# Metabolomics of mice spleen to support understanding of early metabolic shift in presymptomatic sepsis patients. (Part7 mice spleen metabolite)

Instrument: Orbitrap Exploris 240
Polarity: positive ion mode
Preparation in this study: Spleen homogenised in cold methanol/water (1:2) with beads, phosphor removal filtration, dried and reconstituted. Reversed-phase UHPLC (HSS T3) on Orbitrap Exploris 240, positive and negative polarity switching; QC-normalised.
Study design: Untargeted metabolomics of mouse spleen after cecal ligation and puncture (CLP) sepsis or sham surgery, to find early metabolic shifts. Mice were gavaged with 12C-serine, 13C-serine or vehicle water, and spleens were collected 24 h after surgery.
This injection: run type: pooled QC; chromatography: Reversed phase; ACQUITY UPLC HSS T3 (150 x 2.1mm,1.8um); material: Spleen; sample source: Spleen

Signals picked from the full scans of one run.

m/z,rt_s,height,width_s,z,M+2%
312.192,354,2.8e5,4,-,-
424.699,354,2.4e6,3,2,-
547.809,354,1.2e6,3,2,-
381.211,354,8.8e5,3,-,-
544.322,354,7.2e5,3,2,-
300.192,354,4.1e5,6,-,-
438.255,354,3.7e5,3,-,-
550.117,354,2.8e5,3,-,-
792.449,355,2.7e6,3,-,-
660.376,355,2.6e6,3,-,-
660.208,355,2.2e6,3,3,-
281.099,355,2.0e6,3,-,-
792.650,355,1.7e6,3,-,-
791.848,355,1.4e6,3,1,-
594.026,355,1.3e6,3,3,-
320.124,355,1.2e6,3,-,-
333.192,355,9.9e5,3,1,-
660.042,355,8.4e5,4,1,-
730.386,355,8.3e5,3,3,-
734.742,355,7.1e5,3,3,-
318.202,355,6.7e5,3,-,-
393.213,355,5.5e5,3,-,-
528.788,355,3.6e5,3,2,-
669.364,355,3.0e5,3,2,-
269.160,355,2.9e5,3,-,-
660.710,356,1.1e6,3,-,-
794.851,356,7.0e5,3,-,-
253.128,356,6.5e5,3,-,-
436.237,356,5.5e5,4,2,-
330.179,356,4.7e5,3,-,-
662.544,356,4.6e5,4,3,-
665.723,356,3.5e5,2,-,-
439.224,356,2.5e6,3,2,-
345.145,356,8.8e5,3,-,-
276.180,356,8.8e5,3,-,-
795.051,356,7.1e5,3,-,-
304.187,356,6.8e5,5,-,-
795.252,356,6.1e5,3,-,-
326.169,356,3.7e5,5,-,-
795.453,356,3.1e5,3,-,-
474.267,356,3.0e5,3,-,-
794.651,356,3.0e5,3,1,88
662.377,356,3.0e5,3,3,-
304.150,357,1.7e6,3,1,-
261.090,357,1.5e6,3,-,-
313.122,357,1.4e6,4,1,-
476.248,357,8.3e5,3,-,-
466.274,357,7.8e5,3,-,-
393.266,357,3.8e5,3,-,-
461.333,358,1.9e6,3,-,-
253.152,358,1.8e6,3,-,-
199.144,358,1.3e6,3,-,-
442.747,358,1.3e6,4,2,-
310.174,358,1.2e6,3,-,-
518.355,358,9.3e5,3,-,-
365.182,358,8.7e5,4,2,-
328.187,358,3.7e5,3,-,-
623.369,358,3.5e5,6,-,-
361.198,358,1.6e6,3,-,-
462.288,358,1.2e6,3,2,-
580.692,358,7.7e5,3,3,-
357.213,358,3.9e5,4,-,-
250.093,358,3.8e5,3,-,-
344.228,358,3.2e5,3,-,-
540.179,358,3.0e5,3,-,-
283.126,359,1.3e6,3,-,-
325.139,359,9.1e5,3,-,-
463.531,359,8.0e5,3,-,-
334.161,359,7.3e5,3,-,-
463.781,359,6.7e5,3,2,-
556.310,359,4.6e5,3,-,-
330.202,359,4.6e5,5,-,-
197.128,359,4.4e5,3,-,-
369.213,359,4.1e5,3,-,-
246.145,359,2.9e5,3,-,-
678.382,360,1.2e6,3,3,-
689.027,360,1.1e6,3,3,-
504.294,360,1.0e6,3,-,-
332.218,360,8.6e5,3,1,-
654.351,360,6.6e5,3,-,-
483.257,360,6.1e5,3,-,-
670.320,360,6.0e5,3,2,-
333.143,360,4.9e5,3,-,-
688.692,360,3.8e5,3,-,-
696.355,360,3.2e5,3,-,-
465.780,360,3.0e5,4,-,-
405.271,360,2.3e6,3,-,-
225.121,360,2.2e6,3,-,-
362.164,360,1.9e6,3,2,-
255.132,360,1.2e6,3,-,-
256.175,360,9.2e5,3,-,-
215.139,360,7.3e5,3,-,-
133.086,360,5.6e5,3,-,-
120.065,360,5.1e5,3,-,-
405.680,360,4.8e5,3,-,-
415.219,360,4.5e5,3,-,-
723.321,360,4.3e5,3,-,-
458.746,360,4.2e5,3,2,-
626.308,360,3.0e5,3,-,-
274.212,361,1.1e6,3,-,-
507.269,361,1.0e6,3,2,-
646.716,361,8.6e5,3,3,-
595.016,361,8.2e5,3,3,-
371.265,361,7.3e5,3,-,-
269.096,361,5.2e5,3,-,-
251.106,361,4.0e5,3,-,-
359.229,361,3.8e5,3,-,-
485.289,361,2.8e5,2,-,-
219.134,362,2.8e6,3,-,-
708.404,362,1.7e6,3,1,-
576.009,362,1.7e6,2,3,-
302.207,362,1.5e6,3,1,-
269.111,362,1.4e6,3,-,-
229.118,362,1.3e6,3,-,-
334.140,362,1.0e6,3,-,-
201.123,362,9.2e5,3,-,-
521.553,362,7.4e5,3,-,-
304.187,362,6.2e5,3,-,-
365.218,362,5.1e5,3,-,-
347.054,362,4.5e5,3,-,-
289.116,362,4.2e5,3,-,-
324.190,362,3.5e5,4,-,-
863.510,362,3.4e5,3,-,-
241.116,362,3.2e5,3,-,-
212.092,362,3.1e5,3,-,-
712.148,362,2.9e5,3,2,-
744.087,362,7.7e5,3,3,-
345.213,362,6.5e5,3,-,-
293.117,362,6.4e5,3,-,-
581.869,362,5.5e5,3,2,-
221.096,362,5.4e5,3,-,-
521.803,362,4.5e5,3,-,-
391.730,362,3.9e5,3,-,-
616.666,362,3.7e5,3,3,-
692.379,362,3.0e5,3,-,-
187.108,362,2.9e5,7,-,-
104.053,363,1.3e6,3,-,-
296.158,363,1.2e6,3,-,-
310.140,363,9.5e5,3,-,-
677.328,363,3.9e5,3,-,-
502.323,363,3.9e5,3,-,-
373.244,363,3.9e5,4,-,-
488.320,363,3.4e5,3,-,-
604.366,363,3.3e5,3,-,-
368.229,363,3.0e5,5,-,-
257.093,364,2.2e6,3,-,-
292.133,364,1.9e6,3,-,-
596.775,364,1.6e6,3,2,-
410.227,364,1.4e6,3,-,-
218.085,364,1.2e6,3,-,-
654.358,364,9.2e5,3,-,-
641.362,364,7.7e5,3,-,-
189.106,364,6.7e5,3,-,-
428.786,364,4.4e5,3,-,-
321.184,364,4.1e5,3,-,-
541.298,364,4.0e5,3,1,-
172.079,364,3.4e5,3,-,-
217.100,364,3.1e5,3,-,-
398.720,364,2.8e5,3,2,-
516.777,364,2.7e6,3,2,-
275.100,364,2.4e6,3,-,-
633.359,364,2.0e6,3,3,-
350.171,364,1.5e6,5,1,-
260.160,364,1.1e6,3,-,-
681.404,364,1.1e6,3,-,-
166.086,364,9.5e5,3,-,-
499.785,364,8.7e5,3,2,-
292.171,364,8.5e5,3,-,-
817.947,364,7.4e5,3,2,-
652.367,364,7.1e5,3,3,-
456.766,364,6.9e5,3,2,-
583.336,364,4.9e5,3,-,-
686.359,364,4.4e5,3,2,-
629.368,364,4.3e5,3,-,-
207.113,364,3.8e5,3,-,-
242.150,364,3.7e5,3,-,-
402.234,364,3.1e5,3,-,-
700.068,365,2.3e6,5,3,-
491.260,365,2.0e6,3,-,-
675.727,365,1.2e6,3,3,-
116.071,365,1.1e6,14,-,-
638.031,365,9.6e5,3,3,-
413.240,365,8.5e5,4,-,-
435.271,365,7.7e5,3,-,-
407.265,365,7.4e5,3,-,-
694.376,365,6.2e5,3,2,-
606.877,365,6.0e5,3,-,-
344.182,365,4.9e5,3,-,-
657.038,365,4.8e5,3,3,-
416.287,365,4.3e5,2,-,-
682.892,365,4.2e5,3,2,-
376.724,365,4.2e5,3,-,-
331.197,365,3.4e5,3,-,-
189.123,365,3.4e5,3,-,-
346.197,365,2.8e5,3,-,-
302.111,366,2.8e6,3,-,-
302.219,366,2.0e6,3,-,-
543.387,366,1.9e6,3,1,-
263.103,366,1.4e6,3,-,-
371.229,366,1.1e6,3,1,-
347.208,366,1.0e6,3,-,-
525.553,366,5.0e5,4,-,-
251.137,366,5.0e5,14,-,-
507.297,366,4.3e5,3,-,-
525.803,366,3.4e5,3,-,-
620.375,366,3.0e5,3,3,-
580.683,366,2.9e5,3,3,-
378.202,366,2.0e6,6,1,-
603.574,366,1.6e6,3,-,-
599.390,366,1.1e6,4,1,-
603.323,366,1.0e6,3,2,-
743.372,366,9.4e5,3,1,-
300.199,366,9.2e5,4,2,-
318.148,366,7.8e5,4,-,-
584.304,366,4.4e5,3,-,-
430.266,366,3.4e5,3,-,-
318.202,366,3.1e5,3,-,-
393.212,366,3.1e5,3,-,-
405.727,366,3.0e5,3,-,-
400.184,366,2.9e5,4,-,-
354.200,367,2.6e6,3,-,-
213.160,367,2.3e6,3,-,-
420.911,367,1.9e6,3,3,-
247.165,367,1.8e6,3,-,-
532.253,367,1.0e6,3,2,-
804.095,367,1.0e6,3,3,-
314.207,367,8.8e5,5,-,-
758.408,367,8.1e5,3,3,-
560.366,367,7.6e5,3,-,-
613.298,367,7.6e5,3,-,-
277.118,367,7.0e5,3,-,-
435.224,367,5.0e5,3,-,-
597.329,367,5.0e5,3,2,-
545.622,367,4.2e5,4,3,-
449.261,367,3.9e5,3,-,-
539.313,367,3.0e5,3,-,-
359.265,368,2.4e6,6,1,-
699.405,368,2.0e6,3,3,-
261.144,368,1.6e6,3,-,-
525.056,368,1.1e6,2,-,-
524.806,368,9.0e5,2,2,-
375.214,368,7.8e5,2,-,-
892.518,368,7.1e5,3,-,-
316.127,368,6.9e5,3,-,-
892.317,368,6.0e5,3,-,-
322.176,368,5.3e5,3,-,-
743.934,368,4.7e5,3,-,-
498.741,368,4.6e5,3,-,-
892.718,368,4.3e5,4,-,-
487.324,368,4.1e5,3,-,-
625.367,368,3.9e5,3,-,-
743.765,368,3.2e5,4,2,-
223.108,368,2.7e6,3,1,-
666.383,368,1.4e6,3,3,-
310.140,368,1.3e6,3,-,-
225.121,368,6.6e5,4,-,-
285.124,368,5.9e5,3,-,-
313.186,368,5.6e5,4,-,-
69.070,368,5.5e5,3,-,-
902.517,368,3.8e5,3,-,-
902.717,368,3.1e5,3,-,-
376.187,368,3.0e5,3,-,-
551.804,368,2.9e5,3,-,-
276.134,369,1.9e6,4,1,-
640.839,369,1.4e6,3,-,-
132.102,369,1.0e6,3,-,-
283.176,369,8.9e5,3,-,-
414.236,369,8.2e5,3,3,-
185.071,369,6.3e5,3,-,-
314.181,369,5.3e5,3,-,-
515.330,369,4.6e5,3,-,-
357.213,369,4.4e5,9,-,-
463.746,369,4.2e5,3,-,-
419.242,369,3.7e5,4,-,-
171.113,369,3.7e5,3,-,-
359.229,369,3.2e5,3,-,-
297.154,369,2.9e5,3,-,-
374.169,370,2.6e6,3,-,-
579.275,370,2.3e6,3,1,-
159.065,370,2.2e6,4,1,-
284.101,370,1.9e6,3,-,-
492.281,370,1.3e6,3,-,-
441.228,370,1.1e6,3,-,-
227.079,370,1.1e6,3,-,-
159.092,370,1.0e6,3,-,-
331.198,370,7.6e5,3,-,-
602.333,370,6.1e5,3,-,-
707.737,370,6.1e5,3,3,-
507.244,370,5.9e5,3,-,-
413.240,370,5.6e5,3,-,-
490.266,370,5.6e5,3,-,-
459.318,370,5.5e5,3,-,-
916.730,370,5.1e5,3,-,-
415.303,370,4.8e5,2,-,-
661.337,370,4.4e5,3,-,-
636.376,370,3.1e5,3,-,-
288.192,370,3.0e5,4,-,-
300.074,370,3.0e5,3,-,-
714.451,370,2.7e6,3,1,-
387.272,370,2.6e6,3,-,-
295.165,370,2.5e6,3,-,-
773.762,370,2.1e6,3,3,-
461.334,370,1.7e6,3,-,-
253.152,370,1.6e6,3,-,-
580.824,370,1.5e6,3,-,-
580.573,370,1.4e6,3,2,-
373.245,370,1.1e6,3,-,-
130.086,370,8.8e5,3,-,-
368.229,370,8.5e5,3,-,-
307.709,370,8.2e5,3,-,-
72.081,370,7.5e5,3,-,-
474.743,370,6.2e5,3,-,-
483.315,370,5.9e5,2,-,-
736.433,370,4.1e5,3,-,-
185.165,370,3.9e5,3,-,-
775.099,370,3.1e5,3,-,-
500.294,370,2.8e5,7,-,-
566.317,371,2.8e6,3,2,-
324.155,371,1.6e6,3,-,-
421.285,371,1.3e6,3,-,-
570.072,371,1.2e6,3,-,-
498.242,371,9.5e5,3,-,-
455.240,371,9.0e5,3,-,-
567.070,371,8.6e5,3,-,-
290.171,371,8.2e5,3,-,-
528.245,371,7.5e5,3,-,-
269.147,371,6.8e5,3,-,-
507.267,371,6.4e5,4,2,-
312.153,371,6.1e5,3,-,-
710.433,371,5.4e5,3,-,-
477.329,371,5.3e5,2,-,-
762.415,371,5.3e5,3,-,-
584.579,371,5.2e5,4,-,-
671.351,371,4.7e5,3,1,-
393.248,371,4.4e5,3,-,-
336.179,371,4.2e5,3,-,-
693.061,371,3.9e5,3,3,-
356.248,371,3.1e5,4,-,-
192.069,371,2.2e6,3,-,-
426.235,371,1.8e6,3,2,-
144.066,371,1.7e6,3,-,-
648.025,371,1.0e6,3,3,-
392.714,371,1.0e6,3,2,-
174.058,371,9.9e5,3,-,-
906.830,371,9.5e5,3,3,-
358.198,371,9.5e5,3,-,-
468.269,371,9.3e5,3,2,-
117.055,371,9.2e5,3,-,-
759.427,371,8.8e5,3,3,-
214.051,371,7.6e5,2,-,-
680.371,371,5.4e5,3,-,-
150.058,371,5.3e5,5,-,-
680.124,371,5.0e5,2,2,-
584.328,371,4.7e5,3,-,-
451.217,371,4.3e5,3,-,-
778.768,371,4.2e5,3,-,-
326.207,371,3.7e5,3,-,-
209.138,371,3.4e5,4,-,-
456.743,371,2.9e5,3,-,-
259.105,372,2.3e6,3,-,-
446.232,372,2.1e6,3,2,-
649.346,372,1.4e6,3,3,-
473.240,372,1.2e6,3,-,-
414.214,372,8.3e5,3,1,-
249.123,372,8.2e5,3,-,-
120.081,372,7.4e5,3,-,-
374.721,372,6.9e5,3,2,-
185.128,372,6.9e5,3,-,-
260.160,372,6.0e5,3,-,-
191.118,372,4.6e5,3,-,-
282.142,372,4.6e5,3,-,-
215.139,372,3.8e5,5,-,-
497.297,372,3.7e5,5,-,-
74.060,372,3.6e5,3,-,-
495.281,372,2.9e5,3,-,-
243.134,373,1.4e6,3,-,-
316.127,373,1.4e6,3,-,-
296.158,373,1.2e6,4,-,-
261.144,373,1.1e6,3,-,-
401.203,373,1.1e6,3,-,-
402.234,373,8.9e5,2,-,-
450.234,373,8.7e5,3,-,-
431.706,373,7.7e5,3,-,-
168.099,373,7.2e5,3,-,-
472.324,373,6.5e5,4,-,-
424.217,373,5.0e5,2,-,-
318.166,373,4.1e5,3,-,-
444.318,373,3.7e5,3,-,-
147.115,373,3.6e5,3,-,-
430.302,373,3.4e5,3,-,-
379.877,373,2.5e6,3,3,-
265.122,373,2.4e6,3,-,-
501.972,373,2.1e6,3,3,-
534.290,373,1.9e6,3,3,-
800.931,373,1.9e6,3,2,-
599.390,373,1.6e6,3,1,-
752.454,373,7.6e5,3,2,-
300.700,373,7.0e5,3,-,-
580.303,373,5.9e5,3,2,-
143.082,373,5.7e5,3,-,-
